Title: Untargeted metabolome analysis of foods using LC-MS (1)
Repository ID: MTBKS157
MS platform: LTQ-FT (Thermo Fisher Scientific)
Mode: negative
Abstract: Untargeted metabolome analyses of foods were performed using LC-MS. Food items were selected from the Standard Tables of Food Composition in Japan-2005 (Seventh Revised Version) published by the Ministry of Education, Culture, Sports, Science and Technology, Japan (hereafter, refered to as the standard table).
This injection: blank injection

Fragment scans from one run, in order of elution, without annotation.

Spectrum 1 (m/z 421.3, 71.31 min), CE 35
strong (>30%): 403.1 325.3 375.1 377.2 339.4 403.8 357.3
medium (5-30%): 326.3 378.3 384.7 353.4 379.0 348.3 235.4 335.9 345.3 351.3 297.5 407.3 318.0 386.3 201.1 267.2 270.9 291.0 236.3
weak (<5%): 406.1 349.3

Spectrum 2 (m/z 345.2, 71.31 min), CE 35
strong (>30%): 327.3
medium (5-30%): 309.3 283.3 311.2
weak (<5%): 249.4 299.2 265.4 285.2 267.2 329.3 297.3 301.0 310.1 251.3 291.4 141.0 317.3 229.3

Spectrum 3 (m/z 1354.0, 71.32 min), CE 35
strong (>30%): 1351.7

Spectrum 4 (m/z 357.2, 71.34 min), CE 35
strong (>30%): 339.2
medium (5-30%): 341.3 323.4 313.3 311.1
weak (<5%): 299.2 271.2 255.3 285.3 321.5 199.2 297.3 229.1 322.4 269.2 215.1 211.5 185.0 245.3 171.0 243.2 201.1 315.2 257.2 241.1 314.5 172.9 340.0

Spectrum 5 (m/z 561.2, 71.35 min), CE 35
strong (>30%): 515.1 433.5 525.4
medium (5-30%): 533.5 543.2 377.1 453.0 231.4 167.0 519.9 211.1 485.2 461.5 378.1 539.8 333.4 546.1 466.3 422.6 524.4 301.2 503.4 492.9 467.6
weak (<5%): 489.1 443.0 499.8 531.4

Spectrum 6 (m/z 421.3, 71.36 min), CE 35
strong (>30%): 325.3 403.3 375.1 337.5 357.2
medium (5-30%): 377.2 339.4 341.4 386.2 404.1 329.5 127.0 348.1 237.6 363.4 364.2 377.9 271.2 358.1 392.3 196.9 278.8 334.4 383.4 350.4
weak (<5%): 385.2 333.2 352.3

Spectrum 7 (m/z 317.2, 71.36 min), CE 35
strong (>30%): 299.3
weak (<5%): 301.3 237.2 271.1 241.3 273.3 263.2 257.1

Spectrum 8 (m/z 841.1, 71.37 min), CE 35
strong (>30%): 823.0 779.1 702.8 644.4 557.8
medium (5-30%): 794.6 819.9 753.1 531.5 801.1 841.1 770.7 656.7 446.5

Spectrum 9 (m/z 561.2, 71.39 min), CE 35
strong (>30%): 515.2 551.8 543.1 542.3
medium (5-30%): 488.4 518.3 505.2 492.9 477.0 425.2 533.6 307.1 499.9 465.3 500.8 414.5 360.8 525.2 537.1 540.3 487.5 327.3 204.0
weak (<5%): 471.7 447.4 544.1 301.3 554.0

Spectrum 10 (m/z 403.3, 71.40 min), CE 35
strong (>30%): 357.1 385.3 339.3
medium (5-30%): 367.3 359.1 241.1 371.3 254.7 307.2
weak (<5%): 349.2 387.3 373.9 243.2 345.2 329.7 187.2 375.5 152.9 268.8 327.2 215.2 319.0 360.0 158.9 289.2 351.5 261.0 397.3

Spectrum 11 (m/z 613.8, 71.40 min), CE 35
strong (>30%): 595.6
medium (5-30%): 567.2 557.7 485.2 568.4 401.3 596.5 527.0 569.8 527.9 554.2 602.4 592.6 574.7 285.8 517.7 482.6 273.9 299.6 283.2
weak (<5%): 415.2 235.0 578.3 523.2 479.2 577.1 228.1

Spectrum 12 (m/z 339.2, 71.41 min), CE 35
strong (>30%): 321.3
medium (5-30%): 323.3 295.2
weak (<5%): 183.2 303.4 271.4 330.2 243.7 277.2 251.7 322.3 269.0 261.7 252.9 292.9 255.1 157.1 223.2 165.1

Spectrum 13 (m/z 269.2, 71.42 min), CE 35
strong (>30%): 251.2 225.2
medium (5-30%): 207.2 211.1 253.3 241.4
weak (<5%): 201.3 96.9 155.1 167.1 126.8 227.2 175.1 153.0 223.2 171.1 197.2 213.4 195.0 199.3 111.0 98.9 269.2

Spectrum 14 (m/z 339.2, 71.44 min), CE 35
strong (>30%): 321.2
medium (5-30%): 323.3 322.1
weak (<5%): 295.1 303.1 293.2 253.1 251.1 285.0 183.0 277.3 275.2 225.1 210.1 301.1 278.2 245.3 184.2 268.8 311.3

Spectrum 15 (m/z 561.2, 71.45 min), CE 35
strong (>30%): 515.3 542.9 525.6 447.4 458.4 516.0
medium (5-30%): 519.3 516.8 280.9 529.2 167.0 467.3 545.6 499.3 211.2 513.5 267.1 544.8 456.9 459.2 229.8 507.0 468.3 506.1 489.3 522.6 213.4 524.2

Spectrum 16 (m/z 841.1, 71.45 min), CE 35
strong (>30%): 823.5 809.3 796.8 825.6 782.5 667.4
medium (5-30%): 804.2 660.7 810.7 413.4 747.0 353.1 832.8 779.0 496.2 822.7 768.7

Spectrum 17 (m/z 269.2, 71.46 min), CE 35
strong (>30%): 251.2 225.2
medium (5-30%): 207.4 227.3 197.0 241.2
weak (<5%): 211.1 223.3 253.4 169.2 232.9 183.1 129.1 153.1 99.0 195.4 127.0 171.3 175.1 111.1 167.0 181.1 206.8 92.9 209.4

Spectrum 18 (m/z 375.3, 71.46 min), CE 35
strong (>30%): 357.3
medium (5-30%): 343.3 339.4 359.2 329.2 331.2 348.0
weak (<5%): 341.4 256.6 358.1 350.9 303.6 289.3 332.1 305.4 355.7 307.1 213.0 344.8 245.3 257.4 193.5 235.1 259.3 325.5 334.3 269.6

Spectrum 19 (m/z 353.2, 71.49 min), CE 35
strong (>30%): 335.2
medium (5-30%): 337.2 259.3
weak (<5%): 309.1 307.2 283.5 243.1 317.2 269.4 197.1 311.5 318.4 323.0 257.2 273.3 285.6 241.4 275.0 321.6 228.7 277.4 301.4 185.2 297.4 316.0 310.4

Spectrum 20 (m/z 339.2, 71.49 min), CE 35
strong (>30%): 321.2
medium (5-30%): 323.3 295.1
weak (<5%): 293.1 183.0 271.4 322.0 183.8 302.9 254.7 199.1 210.9 227.1 310.9 245.3 187.2 275.8 269.0 283.5 291.6 197.1 281.4

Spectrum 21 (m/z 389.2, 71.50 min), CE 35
strong (>30%): 371.2 275.2
medium (5-30%): 261.2 289.4 303.4 343.1 293.2 346.0 372.3 233.1 353.2 357.3 245.1 231.3 302.2 347.0 315.6 321.0 299.1 316.9
weak (<5%): 374.3 243.1 286.0 305.3 306.4 199.0 294.3 341.4

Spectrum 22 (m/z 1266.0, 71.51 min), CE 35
strong (>30%): 1106.1
medium (5-30%): 1246.1 1136.1 1005.9 905.9

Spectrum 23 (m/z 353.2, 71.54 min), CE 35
strong (>30%): 335.3
medium (5-30%): 337.2 259.2 317.4 309.2
weak (<5%): 283.2 257.2 307.1 293.2 311.1 297.5 338.4 255.4 187.3 185.1 127.0 267.3 285.2 199.7 143.9 215.1 323.5 197.2 273.0 296.4

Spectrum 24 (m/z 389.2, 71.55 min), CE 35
strong (>30%): 371.2
medium (5-30%): 343.0 372.3 261.3 329.2 247.2 353.4 345.8 171.1 233.2 243.1 380.5 301.4 259.2 275.3 373.3 289.2 157.0 292.8
weak (<5%): 351.3 347.4 355.4 171.9 205.1 361.2 199.2 245.1 263.3

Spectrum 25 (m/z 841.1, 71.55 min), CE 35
strong (>30%): 804.3 822.8 823.5 769.6 802.2 794.6 678.7 690.6 786.5 772.2 840.9 681.5 796.3 831.9
medium (5-30%): 415.4 726.4 834.8 818.7

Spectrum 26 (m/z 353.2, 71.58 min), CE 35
strong (>30%): 335.3
medium (5-30%): 337.1 259.2 309.1 318.1
weak (<5%): 317.2 227.1 297.3 307.1 281.2 215.3 243.3 181.1 310.0 257.1 282.9 295.1

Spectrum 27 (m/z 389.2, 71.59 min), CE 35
strong (>30%): 371.4
medium (5-30%): 343.2 353.3 372.4 289.3 345.3 233.2 275.3 303.1 331.9 373.6 128.8 286.9 185.4 315.3 297.1 143.0 311.4 357.3 329.9 177.0 229.5
weak (<5%): 271.3 369.4 219.1 255.3 329.3 159.1

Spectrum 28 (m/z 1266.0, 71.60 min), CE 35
strong (>30%): 1006.2 1221.4 1248.5 1106.0
medium (5-30%): 1186.2

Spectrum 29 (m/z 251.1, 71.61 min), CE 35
strong (>30%): 251.3 207.3 209.1 206.6 223.1 233.2 97.0 148.9 183.1 222.3
medium (5-30%): 232.1 174.9 167.2 153.3 109.1 164.8 137.2 235.3 160.8 195.3 193.1 139.1 181.1 205.5

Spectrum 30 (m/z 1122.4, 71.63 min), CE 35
strong (>30%): 790.5 562.2 982.8
medium (5-30%): 1104.0 1114.1
